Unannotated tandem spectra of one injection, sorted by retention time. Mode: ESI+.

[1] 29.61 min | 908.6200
M/Z:
255.2397 282.9273 327.1600 570.3561 591.5095 626.5195 647.6015 648.5727 649.4197 650.6110 666.6741 767.5476 774.5154 872.6720 873.7816 879.6736 890.7009 891.6758
Intensity:
6.3 24.9 5.3 10.7 13.9 14.2 17.8 100.0 14.5 29.5 7.8 8.1 5.9 13.0 8.0 11.6 36.2 25.8

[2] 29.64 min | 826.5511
M/Z:
102.0546 184.0726 341.3033 627.5319
Intensity:
6.6 100.0 28.4 14.6

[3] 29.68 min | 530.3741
M/Z:
139.0720 149.0952 151.0721 191.1422 210.1845 213.0664 269.1291 300.9082 309.1598 325.1897 326.1949 361.1545 362.1580 417.2160 418.2202 473.2753 474.2811 512.4791
Intensity:
12.8 16.1 12.4 29.2 17.1 10.4 16.3 13.5 10.8 12.3 7.0 13.2 13.8 31.7 66.4 33.5 100.0 9.0

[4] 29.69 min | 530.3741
M/Z:
191.0948 206.1187 269.0907 324.1631 325.1728 389.2772 460.3823 473.2879 474.2965 512.4228 513.4227
Intensity:
20.9 39.3 9.4 14.2 26.5 12.6 6.8 58.8 100.0 13.3 5.0

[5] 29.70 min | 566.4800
M/Z:
270.2780 271.2814 295.1894 298.3094 316.3197 338.2314 356.2415 548.4654 566.4752
Intensity:
4.2 4.0 5.7 10.8 1.5 3.0 4.5 24.8 100.0

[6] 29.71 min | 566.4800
M/Z:
271.2397 295.1473 298.2661 356.2155 548.4655 549.4545
Intensity:
5.0 4.2 17.9 4.7 100.0 7.1

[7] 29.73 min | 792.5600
M/Z:
184.0399 605.6103 606.6323 607.5972 758.6494 774.6041
Intensity:
6.6 13.3 18.0 100.0 4.8 16.6

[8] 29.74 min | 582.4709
M/Z:
298.2751 316.2895 372.2873 373.3063 456.3326 526.3076 564.4743 565.4970
Intensity:
64.5 57.2 100.0 61.3 5.2 7.1 61.8 6.6

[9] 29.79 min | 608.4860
M/Z:
298.2939 299.2955 337.1756 552.3779 590.4908
Intensity:
100.0 4.9 5.2 4.3 24.9

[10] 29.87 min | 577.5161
M/Z:
135.0315 137.0705 149.0285 151.0518 163.0777 165.1153 221.1913 237.1716 239.1820 247.1946 265.1998 267.1974 321.2226 341.2552 503.4902 521.4500 559.4382 577.5109
Intensity:
4.9 3.4 3.7 3.6 2.6 3.3 3.1 6.8 27.7 11.7 50.3 2.9 14.5 4.8 10.1 6.7 8.5 100.0

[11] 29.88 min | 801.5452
M/Z:
183.9904 203.0794 219.1160 580.4147 581.4011 620.4556 621.4393 728.3464 782.6339 783.7045 784.5334
Intensity:
21.0 6.3 100.0 5.4 4.1 5.4 4.9 9.4 9.0 21.7 28.5

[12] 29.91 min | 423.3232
M/Z:
311.1477 367.2411 395.3439 405.3183 406.2641 408.2734
Intensity:
4.9 100.0 8.8 33.2 5.6 37.6

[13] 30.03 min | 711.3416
M/Z:
184.0020 655.3539 694.2379 694.8818
Intensity:
12.9 10.6 100.0 4.2

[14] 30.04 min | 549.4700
M/Z:
219.1734 220.1766 270.2779 271.2812 305.2102 306.2138 549.4685
Intensity:
9.1 6.1 26.5 23.0 1.6 1.7 100.0

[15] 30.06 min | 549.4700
M/Z:
219.1261 220.1134 270.2331 271.2584 305.1741 306.1995 492.4371 493.3856 531.4733 549.4736
Intensity:
16.1 10.5 76.0 66.3 7.0 5.7 3.3 15.2 7.4 100.0

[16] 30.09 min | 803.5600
M/Z:
184.0015 219.1134 220.1174 221.0903 339.2607 385.2742 603.5275 604.5507 617.5200 618.5656 649.5276 662.6309 729.3684 730.4142 767.5613 784.8238 785.6162 786.5066
Intensity:
30.8 70.7 59.8 15.3 10.1 6.8 14.8 100.0 5.3 41.4 10.2 4.7 4.3 11.9 6.3 8.5 86.8 58.3

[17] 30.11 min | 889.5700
M/Z:
123.1163 184.0725 283.0177 284.0212 284.7381 285.0219 326.3441 385.2743 392.8955 487.2191 493.8675 502.6963 505.2304 605.5417 607.5535
Intensity:
4.1 54.4 100.0 30.5 4.6 15.4 4.2 7.2 4.1 6.9 4.6 5.6 16.0 5.4 15.1

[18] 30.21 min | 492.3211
M/Z:
118.0857 124.9992 163.1107 184.0725 210.1843 211.1881 227.2111 249.1491 270.2779 286.2727 288.2893 310.2360 380.1683 436.2265 436.3763 474.4271
Intensity:
13.1 14.1 5.2 9.5 25.4 6.4 7.3 6.1 100.0 39.5 12.9 9.6 8.8 6.1 5.7 6.2

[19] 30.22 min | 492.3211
M/Z:
210.1385 227.1657 270.2332 286.2387 288.3182 435.2598 436.2609 473.4524 474.4248 475.3165
Intensity:
13.4 5.9 22.8 24.3 6.0 10.3 37.5 12.5 38.7 100.0

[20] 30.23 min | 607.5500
M/Z:
265.2286 266.2190 267.2063 268.2348 298.2654 322.2690 337.2137 551.3222 589.4793 590.4858
Intensity:
13.1 15.9 9.1 6.0 100.0 4.1 6.1 26.6 7.8 29.2

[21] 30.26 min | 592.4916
M/Z:
265.1781 298.2776 299.2258 321.1760 574.4901 575.4360
Intensity:
4.1 100.0 6.4 19.0 45.2 8.0

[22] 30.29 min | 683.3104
M/Z:
184.0538 309.2520 364.2881 365.2842 397.4233 548.3644 549.4055 585.5870 595.0083 596.3519 624.4367 627.3848 647.4869 664.8101 665.6047 666.4360 674.5964 676.5396
Intensity:
4.9 6.6 7.8 7.0 8.8 18.4 56.8 5.1 4.7 4.6 76.0 47.0 8.7 12.6 67.2 100.0 9.9 5.1

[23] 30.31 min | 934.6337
M/Z:
282.9691 286.9722 527.3744 637.3251 652.6160 673.6198 674.5586 693.3799 731.4282 749.4119 787.5920 805.3846 843.6833 861.5488 878.6865 899.7576 916.6138 917.5060
Intensity:
9.1 8.7 8.0 6.8 8.7 8.0 62.8 26.9 20.8 100.0 16.3 23.0 9.0 6.1 8.6 12.5 28.0 7.6

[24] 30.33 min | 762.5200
M/Z:
184.0217 184.9947 577.5330 744.6094
Intensity:
40.1 6.4 100.0 61.3

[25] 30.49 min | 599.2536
M/Z:
225.1722 313.2582 339.9860 582.1500
Intensity:
32.6 30.5 18.0 100.0

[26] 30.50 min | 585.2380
M/Z:
211.1438 298.2635 311.3133 339.9881 529.3845 566.5723 568.1003
Intensity:
24.9 4.5 4.4 14.5 9.0 4.8 100.0

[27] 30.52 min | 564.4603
M/Z:
265.1225 270.2587 508.4113 528.3447 546.4465
Intensity:
9.7 100.0 41.7 10.6 22.9

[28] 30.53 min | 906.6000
M/Z:
283.0826 605.6212 607.5764 624.5829 628.6814 645.6007 646.5864 707.4741 760.6846 777.4225 821.4631 832.4337 847.1725 847.7738 850.5415 871.4982 888.6697 889.6176
Intensity:
13.2 12.5 16.9 12.2 9.4 11.2 64.6 17.1 11.2 14.0 12.2 15.3 10.9 13.0 9.0 26.6 100.0 46.4

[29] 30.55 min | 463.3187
M/Z:
351.1938 407.2570
Intensity:
100.0 25.6

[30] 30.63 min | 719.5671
M/Z:
184.0181 185.0017 463.3966 465.3373 663.4595 701.5416 702.1901
Intensity:
97.0 4.6 9.8 36.3 4.2 100.0 7.1

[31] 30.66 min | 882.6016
M/Z:
184.0123 283.0394 600.5800 605.5679 621.5079 622.5111 623.6116 627.5534 683.5191 697.6751 723.5424 752.5953 784.6595 795.5659 823.5749 846.7739 864.5621 865.5402
Intensity:
15.4 35.1 7.5 7.2 18.4 100.0 21.5 11.0 11.8 12.4 6.4 10.1 14.4 46.4 10.3 8.0 74.0 25.4

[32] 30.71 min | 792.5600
M/Z:
605.5666 606.6010 607.5422 608.2178 774.5087
Intensity:
14.0 20.1 100.0 4.6 4.1

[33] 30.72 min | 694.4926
M/Z:
183.9878 309.2164 319.2824 337.3094 514.5665 607.3950 638.3936 676.4966 677.5640
Intensity:
13.4 4.9 7.1 25.9 5.7 100.0 27.2 23.5 8.4

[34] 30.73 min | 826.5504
M/Z:
102.0547 132.1377 184.0726 222.0128 341.3032 627.5317
Intensity:
4.9 7.2 100.0 4.1 18.9 10.3

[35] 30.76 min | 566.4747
M/Z:
270.2585 271.2576 295.1702 298.3052 316.2908 356.2667 440.3886 510.3864 530.3743 548.5032 549.4653
Intensity:
5.1 5.0 14.8 92.9 19.9 5.9 4.1 11.9 5.3 100.0 8.1

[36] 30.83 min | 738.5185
M/Z:
132.1376 184.0725 185.0762 186.0766 218.1014
Intensity:
49.0 100.0 14.8 6.3 7.9

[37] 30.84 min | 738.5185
M/Z:
183.9976 185.0290 186.0915 218.0411 265.2416 364.2441 375.2273 378.2162 467.5734 475.4069 498.3731 553.5975 597.5259 682.5504 702.5809 703.5172 720.5147 721.4760
Intensity:
100.0 19.4 8.5 13.9 4.8 33.9 77.1 13.1 4.6 9.7 5.9 6.2 50.7 12.3 6.4 4.8 89.3 17.4

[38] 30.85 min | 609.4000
M/Z:
237.1113 298.3097 299.3128 337.1999 496.2675 497.2708 553.3337 590.4758 591.4795
Intensity:
4.3 100.0 27.2 7.9 7.7 14.4 6.0 7.5 4.6

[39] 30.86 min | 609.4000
M/Z:
298.2842 299.2900 496.2948 497.2856 552.3842 553.3293 554.0914 590.4972 591.4902
Intensity:
25.8 6.9 5.0 9.2 37.4 100.0 4.3 5.9 4.6

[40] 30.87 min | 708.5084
M/Z:
184.0066 306.1375 390.2355 464.3291 482.3377 607.3884 624.5252 652.3946 690.4970 691.4462
Intensity:
36.3 4.2 13.2 4.2 100.0 4.4 4.9 7.1 21.5 5.6

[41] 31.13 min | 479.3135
M/Z:
349.1789 367.1065 367.1884 423.1703 423.2594 479.3138
Intensity:
4.4 16.7 100.0 17.6 4.0 21.7

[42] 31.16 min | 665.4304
M/Z:
443.2584 499.3290 553.3235 591.3692 609.3506 647.4221 648.1924
Intensity:
7.1 5.6 4.7 12.1 58.5 100.0 4.6

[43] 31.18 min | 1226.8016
M/Z:
803.5890 875.5385 967.5250 985.5283 1023.5845 1041.5605 1061.6652 1079.6077 1097.6721 1135.7334 1153.8394 1191.7830
Intensity:
4.0 4.7 10.2 68.7 15.7 100.0 8.0 28.5 46.6 8.6 8.5 8.7

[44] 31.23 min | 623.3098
M/Z:
267.2175 321.9749 511.2503 567.3335 606.2242
Intensity:
56.8 28.8 8.8 94.7 100.0

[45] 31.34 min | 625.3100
M/Z:
267.2392 268.2388 269.2448 321.9770 323.0079 323.9920 339.2738 341.2762 567.3998 568.3608 569.3416 578.5780 607.5641 608.2989
Intensity:
39.5 12.9 17.5 10.6 6.5 17.3 32.4 16.2 5.0 39.3 35.1 6.3 26.6 100.0

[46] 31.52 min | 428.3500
M/Z:
242.9541 270.2527 288.2446 299.0302 309.3350 311.2285 316.2620 341.0722 354.4185 355.1855 410.3719 411.2754
Intensity:
16.6 5.2 26.8 100.0 4.5 8.0 7.2 7.4 34.9 98.5 17.7 23.5

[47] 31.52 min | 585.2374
M/Z:
95.0853 109.1010 267.1111 298.3093 311.2918 323.1756 340.0032 403.2019 417.2145 473.2786 529.3417
Intensity:
6.9 4.3 4.6 5.4 4.5 7.2 7.2 14.4 14.4 100.0 50.8

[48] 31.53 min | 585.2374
M/Z:
211.1477 340.0210 473.2598 529.3311 568.0868
Intensity:
11.7 7.8 9.5 100.0 50.1

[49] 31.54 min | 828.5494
M/Z:
184.0081 627.5720 628.5665 629.5609 643.5798 810.6237
Intensity:
54.2 4.2 9.1 100.0 25.1 19.3

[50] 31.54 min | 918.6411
M/Z:
184.0723 219.1726 399.1782 455.2396 511.3033 565.2425 567.3602 623.4279
Intensity:
13.6 10.9 100.0 34.6 33.0 7.0 11.3 7.5

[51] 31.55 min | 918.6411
M/Z:
399.1448 455.2201 511.3046 565.1892 620.1181 621.2244 623.2864 677.2700 733.2759
Intensity:
11.4 11.9 26.2 100.0 5.4 98.5 6.8 73.1 18.5

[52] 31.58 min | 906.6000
M/Z:
184.0648 283.2448 311.0709 522.3077 605.5598 607.7076 645.5761 646.4857 819.6929 821.5385 832.7990 846.5402 860.8594 862.7120 871.7412 872.7029 888.6721 889.6876
Intensity:
7.1 12.4 8.0 11.2 7.9 7.6 13.8 61.2 7.2 12.1 8.0 7.8 10.2 8.6 11.1 7.3 100.0 23.1

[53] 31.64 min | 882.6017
M/Z:
138.8652 184.0726 185.0734 230.8846 268.9032 273.1219 283.0181 286.9885 313.6931 411.4488 415.1895 433.2068 463.7064 511.2100 568.1433 571.3527 756.4001 795.4846
Intensity:
4.1 100.0 4.6 4.1 4.7 4.6 23.4 5.2 4.2 4.1 4.3 4.1 4.0 5.3 4.2 4.9 4.8 6.3

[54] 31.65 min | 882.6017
M/Z:
184.0182 282.9473 558.5821 621.5079 622.5000 623.4810 683.5830 697.6066 723.5045 739.6490 779.6007 795.5861 826.5667 836.7100 846.5830 847.6630 864.6534 865.6053
Intensity:
9.1 27.0 10.7 17.8 100.0 22.8 14.6 11.8 9.3 11.1 14.9 40.2 10.0 17.7 9.2 12.6 72.2 24.9

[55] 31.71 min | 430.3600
M/Z:
299.3580 300.2144 301.1435 311.2846 318.8883 320.8960 342.0155 355.3853 356.3218 357.2042 412.3625 413.2216
Intensity:
7.5 18.8 19.5 100.0 5.5 8.8 7.9 8.4 23.7 37.1 15.8 13.6

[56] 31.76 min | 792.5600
M/Z:
605.5817 606.6038 607.5587 608.1730
Intensity:
13.8 20.0 100.0 5.2

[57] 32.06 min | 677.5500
M/Z:
184.0188 185.0044 186.0121 621.4296 659.5419
Intensity:
100.0 30.6 14.8 9.1 21.5

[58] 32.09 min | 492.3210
M/Z:
286.2492 435.3000 436.2816 437.1987 445.2950 446.3328 474.4913 475.3240
Intensity:
6.4 4.5 15.8 5.9 4.1 4.4 100.0 42.9

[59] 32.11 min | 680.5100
M/Z:
184.0726 185.0762 186.0771
Intensity:
100.0 24.8 13.4

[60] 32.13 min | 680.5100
M/Z:
184.0072 185.0033 186.0042 624.3974
Intensity:
100.0 31.4 12.0 10.8

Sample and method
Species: Homo sapiens
Mass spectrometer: LTQ Orbitrap Velos
Preparation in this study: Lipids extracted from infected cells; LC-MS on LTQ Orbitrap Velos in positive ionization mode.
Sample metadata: time: 24 h post-infection; strain: 2B4; dose: MOI 5; material: cells; treatment: mock infection; method: lipidomics, positive ionization, LTQ Orbitrap Velos
Project: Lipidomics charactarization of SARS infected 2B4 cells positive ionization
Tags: proteomics
MassIVE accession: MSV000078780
